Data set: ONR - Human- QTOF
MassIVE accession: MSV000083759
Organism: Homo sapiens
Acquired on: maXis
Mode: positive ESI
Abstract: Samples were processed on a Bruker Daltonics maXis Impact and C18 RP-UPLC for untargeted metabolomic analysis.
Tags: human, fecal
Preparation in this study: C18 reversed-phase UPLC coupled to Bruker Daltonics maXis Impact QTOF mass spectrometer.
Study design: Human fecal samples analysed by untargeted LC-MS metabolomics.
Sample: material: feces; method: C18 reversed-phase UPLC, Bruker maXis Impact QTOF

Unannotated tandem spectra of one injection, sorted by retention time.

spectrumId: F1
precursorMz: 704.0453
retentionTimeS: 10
masses: [602.022,644.010,645.013,685.977]
heights: [13,100,16,5]

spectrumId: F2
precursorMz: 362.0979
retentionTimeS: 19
masses: [85.030,97.029,127.040,128.987,140.071,140.987,145.051,155.032,158.995,164.993,170.997,183.001,185.043,200.044,203.053,204.059,207.001,214.069,219.020,231.082,247.045,265.062]
heights: [24,11,17,7,7,7,13,7,8,7,9,7,21,7,100,8,7,6,9,27,11,14]

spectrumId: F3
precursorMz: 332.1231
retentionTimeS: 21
masses: [98.976,110.013,119.019,134.023,140.023,146.023,149.029,152.024,158.998,161.029,170.034,170.997,177.008,182.033,182.997,184.051,201.007,205.054,219.017,228.076,247.051,265.060]
heights: [61,29,44,30,65,28,41,31,59,46,40,54,31,35,44,38,70,100,33,66,44,45]

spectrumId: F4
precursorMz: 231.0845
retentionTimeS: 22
masses: [70.067,71.068,79.021,85.028,89.007,96.080,98.060,98.978,102.029,110.975,114.057,114.967,116.071,116.986,124.991,136.989,142.087,143.000,143.092,146.996,229.154,231.084]
heights: [11,5,5,4,5,6,5,21,4,13,14,4,4,10,6,5,100,4,11,5,87,41]

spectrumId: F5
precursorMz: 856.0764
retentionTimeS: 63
masses: [161.019,233.079,235.058,236.061,239.089,239.123,644.010,645.014]
heights: [2,6,100,12,3,3,39,6]

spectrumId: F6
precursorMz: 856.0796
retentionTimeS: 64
masses: [235.058,236.063,237.073,237.108,241.137,644.011,645.015]
heights: [100,11,2,1,2,27,4]

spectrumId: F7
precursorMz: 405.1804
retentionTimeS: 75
masses: [141.024,161.017,167.068,181.054,183.101,199.064,200.065,217.074,218.077,227.062,235.085,245.071,246.073,263.082,264.080,323.155,341.164,342.164,359.169]
heights: [3,3,5,39,5,93,5,100,8,25,13,83,9,32,3,5,12,4,5]

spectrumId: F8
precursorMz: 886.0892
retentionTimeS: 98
masses: [265.068,265.144,266.072,644.013,645.025]
heights: [100,18,10,17,3]

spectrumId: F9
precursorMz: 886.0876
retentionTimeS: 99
masses: [265.069,265.143,266.071,267.122,267.158,644.010,645.036]
heights: [100,21,12,7,7,22,4]

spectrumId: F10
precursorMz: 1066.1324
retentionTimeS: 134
masses: [223.099,445.114,446.117,644.012,645.024]
heights: [5,100,21,67,8]

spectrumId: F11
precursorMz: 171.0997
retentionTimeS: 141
masses: [68.998,84.959,96.020,104.009,111.008,126.032,127.036,141.054,142.060,153.017]
heights: [20,8,6,7,100,30,6,12,5,6]

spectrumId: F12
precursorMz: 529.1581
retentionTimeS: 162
masses: [285.085,303.090,304.096,321.102,322.103,339.112,340.118,345.099,363.112,364.119,365.116,381.123,382.125,468.192,483.103,483.155,484.161,485.151,489.171,490.175,491.167,501.167]
heights: [2,44,5,43,9,66,12,8,32,6,4,18,3,5,3,100,17,5,4,6,2,5]

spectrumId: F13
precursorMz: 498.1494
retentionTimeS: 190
masses: [115.039,153.055,154.061,158.997,170.057,185.081,186.084,194.058,197.082,201.008,209.082,219.017,223.055,227.092,259.066,268.071,313.060,317.085,385.082,403.093,427.089,471.112]
heights: [4,23,7,4,9,100,10,4,7,6,6,5,4,6,12,8,4,14,6,8,5,8]

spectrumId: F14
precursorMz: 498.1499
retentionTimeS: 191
masses: [127.038,133.050,153.055,154.063,158.996,167.071,169.049,170.058,185.081,186.084,197.081,206.055,209.081,219.019,227.094,259.066,268.070,283.152,317.085,385.083,427.090,471.110]
heights: [4,7,20,6,4,5,4,7,100,8,6,5,7,5,7,5,5,5,17,5,4,6]

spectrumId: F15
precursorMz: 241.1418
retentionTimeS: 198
masses: [95.049,97.066,105.074,111.031,126.055,127.058,147.117,149.094,152.064,163.112,165.015,197.049,215.065,241.142]
heights: [5,7,7,13,100,22,4,6,4,5,7,5,5,36]

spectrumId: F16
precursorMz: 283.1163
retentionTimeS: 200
masses: [95.085,98.975,108.043,109.066,111.081,124.086,137.062,145.104,147.079,150.100,151.039,177.138,188.030,191.108,225.110,227.028,247.140,251.121,265.141,266.147,281.136,283.116]
heights: [5,11,5,5,7,8,5,5,6,6,7,6,5,7,5,6,10,5,59,8,52,100]

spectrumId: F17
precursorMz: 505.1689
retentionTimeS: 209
masses: [147.047,151.039,160.076,163.075,181.050,195.054,205.041,225.106,251.126,252.130,265.104,265.143,266.114,277.101,279.112,281.137,283.149,323.147,373.127,475.122,490.152,505.168]
heights: [3,3,5,3,8,2,2,2,6,4,6,6,2,2,3,12,3,3,10,2,5,100]

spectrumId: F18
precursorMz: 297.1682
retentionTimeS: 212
masses: [97.029,98.976,107.085,121.065,125.060,131.047,133.104,145.063,149.060,157.064,162.058,163.110,166.067,171.113,181.050,181.088,203.062,223.092,279.165,295.115,295.151,297.167]
heights: [3,3,3,3,4,7,3,3,15,5,3,3,3,3,5,3,5,3,5,3,9,100]

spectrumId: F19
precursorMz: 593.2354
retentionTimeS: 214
masses: [167.070,181.049,205.046,233.046,267.157,285.132,307.112,309.130,309.171,321.132,323.150,339.137,339.178,349.111,351.177,353.196,369.225,431.166,432.174,447.166,591.205,593.230]
heights: [9,9,12,8,19,15,14,11,9,8,13,8,15,15,12,9,8,17,9,21,22,100]

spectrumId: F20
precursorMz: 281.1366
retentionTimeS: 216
masses: [95.047,108.045,117.068,121.065,124.088,125.061,135.081,156.012,161.095,195.032,195.078,204.043,213.044,231.054,233.065,247.145,263.071,265.142,266.146,267.055,279.113,281.137]
heights: [12,14,10,13,29,11,14,18,12,14,10,12,21,21,12,9,26,53,12,13,18,100]

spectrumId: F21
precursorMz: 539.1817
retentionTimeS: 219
masses: [163.077,175.036,181.050,185.042,234.086,249.113,253.100,257.138,267.157,281.137,283.151,293.134,295.150,297.133,297.166,305.139,307.115,307.150,309.131,310.140,329.086,539.188]
heights: [9,18,37,7,15,19,7,12,55,8,12,9,16,9,13,9,22,13,97,10,12,100]

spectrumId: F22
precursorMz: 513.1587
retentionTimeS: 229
masses: [111.045,123.043,151.039,169.053,181.050,182.054,251.122,265.139,267.117,267.157,268.161,269.135,283.154,307.150,325.092,329.084,451.158,495.152,511.178,511.248,511.289,513.161]
heights: [5,7,16,5,100,9,6,7,5,44,9,6,6,5,7,5,19,5,15,8,6,52]

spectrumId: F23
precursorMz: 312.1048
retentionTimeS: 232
masses: [98.976,105.071,107.048,125.058,133.066,137.060,151.040,152.045,153.058,157.065,159.082,161.096,163.075,167.071,181.051,182.052,189.094,196.004,227.025,231.076,237.092,240.083]
heights: [56,10,10,10,11,24,91,13,12,11,18,10,11,100,32,11,11,10,10,14,22,28]

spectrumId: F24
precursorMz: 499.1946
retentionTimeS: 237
masses: [109.029,123.045,125.061,140.047,151.039,181.050,182.053,199.060,225.092,253.141,258.084,267.087,267.159,268.163,325.094,353.108,496.189,496.243,497.195,497.236,497.273,499.193]
heights: [2,4,2,2,6,85,11,3,2,2,2,2,13,5,4,2,2,2,4,5,6,100]

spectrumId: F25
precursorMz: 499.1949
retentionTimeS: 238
masses: [123.045,181.050,182.054,253.142,254.144,267.157,268.161,269.162,325.097,497.241,497.270,499.193]
heights: [1,14,2,29,4,100,14,2,2,3,3,7]

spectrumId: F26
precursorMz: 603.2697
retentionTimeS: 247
masses: [181.050,209.050,227.060,228.064,245.071,246.074,263.081,264.084,265.085,281.092,415.165,416.168,417.169,419.158,433.175,434.181]
heights: [5,2,28,2,41,5,45,4,1,2,100,21,4,1,4,1]

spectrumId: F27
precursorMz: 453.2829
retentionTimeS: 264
masses: [107.086,137.060,140.073,167.073,181.050,209.079,232.072,251.127,265.140,267.124,267.159,433.222,433.257,435.239,435.275,436.275,437.210,450.218,450.259,451.233,451.266,453.283]
heights: [1,2,1,2,3,2,8,1,1,2,1,3,3,3,6,2,1,1,2,35,48,100]

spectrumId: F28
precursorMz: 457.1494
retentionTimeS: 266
masses: [95.086,107.048,123.043,123.079,145.102,151.043,151.075,153.093,161.096,163.112,217.046,230.057,232.073,233.078,234.083,249.146,283.156,299.121,436.245,454.287,455.264,457.146]
heights: [7,8,9,11,7,7,10,10,8,9,7,16,39,19,7,7,8,7,8,100,43,33]

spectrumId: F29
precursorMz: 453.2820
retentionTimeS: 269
masses: [125.099,139.075,181.051,181.087,184.075,221.078,251.129,269.137,335.149,337.165,393.222,407.200,433.255,434.229,435.198,435.231,435.273,450.213,450.255,451.234,451.266,453.283]
heights: [1,1,2,1,1,1,3,1,2,2,1,1,3,1,1,2,3,1,2,37,50,100]

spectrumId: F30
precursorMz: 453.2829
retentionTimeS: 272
masses: [123.081,149.097,167.069,181.050,209.083,235.096,251.124,295.154,309.170,335.144,335.184,393.231,433.187,433.223,433.256,435.274,436.275,450.224,450.254,451.233,451.267,453.283]
heights: [2,1,2,1,1,1,2,1,1,1,1,1,1,2,2,4,2,2,2,30,44,100]
